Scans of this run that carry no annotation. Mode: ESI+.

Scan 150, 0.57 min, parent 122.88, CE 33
104.80 100
122.99 5

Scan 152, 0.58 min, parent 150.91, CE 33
123.04 1
132.85 100
150.92 8

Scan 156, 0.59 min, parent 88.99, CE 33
71.90 16
88.90 100

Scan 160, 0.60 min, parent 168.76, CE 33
122.84 100
141.05 2

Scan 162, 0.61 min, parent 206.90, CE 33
122.83 100

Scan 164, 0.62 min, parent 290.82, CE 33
122.82 2
206.75 100

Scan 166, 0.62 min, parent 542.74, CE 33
206.92 2
290.78 19
374.84 8
457.93 10
458.64 100

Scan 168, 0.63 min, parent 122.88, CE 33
104.92 1
105.86 1
122.82 100

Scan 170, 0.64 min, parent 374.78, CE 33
206.92 2
290.76 100

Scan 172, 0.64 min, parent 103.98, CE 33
104.01 100

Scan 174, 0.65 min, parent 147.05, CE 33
101.03 2
129.92 100

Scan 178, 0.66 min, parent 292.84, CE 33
129.96 8
146.94 100

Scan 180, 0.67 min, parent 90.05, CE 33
90.01 100

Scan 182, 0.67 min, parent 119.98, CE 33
73.81 93
101.77 100
119.95 47

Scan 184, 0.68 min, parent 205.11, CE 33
168.54 1
169.31 7
170.10 36
186.09 13
187.01 100
187.79 4

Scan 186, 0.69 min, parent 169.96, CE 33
55.90 6
71.94 2
73.73 34
74.97 1
77.86 100
78.83 5
100.00 1
101.82 3
122.97 8
124.07 1
133.97 8
141.00 11
142.05 1
150.88 15
151.98 96
153.00 8

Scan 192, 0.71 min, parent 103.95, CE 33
84.91 1
85.96 6
86.85 13
103.96 100

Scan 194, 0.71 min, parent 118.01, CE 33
71.93 1
86.83 11
99.93 47
100.95 4
117.95 100

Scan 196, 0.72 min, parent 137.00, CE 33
90.81 39
108.73 17
118.88 100

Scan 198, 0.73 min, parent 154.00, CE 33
107.00 1
108.89 1
135.16 3
136.83 100

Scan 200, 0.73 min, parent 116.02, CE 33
69.86 33
83.86 1
96.87 1
115.98 100

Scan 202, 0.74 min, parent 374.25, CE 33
151.85 2
169.96 10
187.96 2
338.27 34
339.23 100
355.33 1
356.24 4
357.12 5

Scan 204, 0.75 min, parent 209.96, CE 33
192.99 100

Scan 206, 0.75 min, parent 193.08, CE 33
94.94 2
129.05 4
138.93 4
146.99 100
156.91 85
164.65 8
174.14 2
174.97 13

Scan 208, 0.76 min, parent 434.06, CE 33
162.94 1
255.01 47
416.92 100

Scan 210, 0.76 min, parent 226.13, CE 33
84.97 2
102.84 22
124.00 100
124.93 6
193.07 1

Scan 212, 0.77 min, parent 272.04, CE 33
255.04 100

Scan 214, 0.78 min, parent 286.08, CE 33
123.88 100
251.06 9
268.92 6

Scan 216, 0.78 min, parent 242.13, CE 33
188.98 20
206.69 20
224.07 100
224.95 20

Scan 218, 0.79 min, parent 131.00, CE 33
71.91 1
113.98 100
130.89 17

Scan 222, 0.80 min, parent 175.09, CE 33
69.98 2
83.96 2
111.96 100
114.93 3
115.96 2
128.02 12
128.88 80
139.10 2
139.95 2
156.93 34
157.93 3

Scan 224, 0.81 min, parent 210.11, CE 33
191.15 1
192.99 100

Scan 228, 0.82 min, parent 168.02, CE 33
121.04 10
122.04 9
123.02 3
131.06 1
133.02 1
138.12 3
139.03 4
140.01 3
140.94 1
148.99 8
150.01 23
150.96 100
167.94 2

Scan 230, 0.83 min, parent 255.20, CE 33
122.93 100

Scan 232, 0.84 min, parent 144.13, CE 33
83.96 100
84.92 2
124.98 3
125.96 1
127.07 1
143.93 33

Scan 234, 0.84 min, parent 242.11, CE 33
189.07 14
206.32 4
206.96 14
223.97 100
225.00 23

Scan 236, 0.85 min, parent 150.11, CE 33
102.95 1
121.10 1
122.09 1
122.93 3
130.90 1
131.88 3
132.97 2
149.93 100

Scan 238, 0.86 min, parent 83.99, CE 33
83.92 100

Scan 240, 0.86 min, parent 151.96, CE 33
105.98 2
106.85 1
123.02 19
124.23 2
133.05 6
134.79 100
152.06 3

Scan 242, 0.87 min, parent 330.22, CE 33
144.94 1
163.00 3
197.94 2
216.99 3
240.95 7
259.11 44
277.11 9
294.89 100
312.25 4
313.09 7

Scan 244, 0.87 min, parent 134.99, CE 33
88.09 7
88.85 100
106.78 40
115.97 12
117.00 12
134.95 19

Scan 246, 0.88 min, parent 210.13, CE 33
175.05 4
192.85 100

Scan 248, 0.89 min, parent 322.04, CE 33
261.08 2
277.91 100

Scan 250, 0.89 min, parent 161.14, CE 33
118.01 2
129.93 100
130.95 8
131.98 4
132.93 3
142.15 2
142.90 2
144.01 3
145.93 2
161.04 30

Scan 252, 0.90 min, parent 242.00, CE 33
188.52 1
189.15 14
206.26 3
206.87 15
223.99 100
224.91 21

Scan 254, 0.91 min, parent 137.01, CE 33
135.99 100
136.99 9

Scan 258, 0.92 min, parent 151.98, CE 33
88.95 2
107.04 2
108.96 3
109.86 4
122.99 37
124.05 12
125.15 1
132.10 1
133.01 5
134.94 100
136.03 2
151.93 79

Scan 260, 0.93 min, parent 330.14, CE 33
162.87 4
198.03 3
217.04 3
241.22 3
258.93 23
276.40 1
277.15 6
294.89 100
312.39 4
313.05 8

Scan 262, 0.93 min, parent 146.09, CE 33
85.87 100
86.96 4
98.93 1
104.01 2
114.00 1
126.95 6
127.91 16
128.92 3
146.14 33

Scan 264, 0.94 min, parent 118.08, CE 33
72.03 100
117.89 40

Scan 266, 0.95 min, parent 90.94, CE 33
72.09 1
72.90 3
90.96 100

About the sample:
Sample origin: Nicotiana tabacum
Run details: method: LC-MS positive ion mode, Thermo LTQ; strain: White Burley; material: leaf
Title: M-CMV infected Nicotiana tabacum
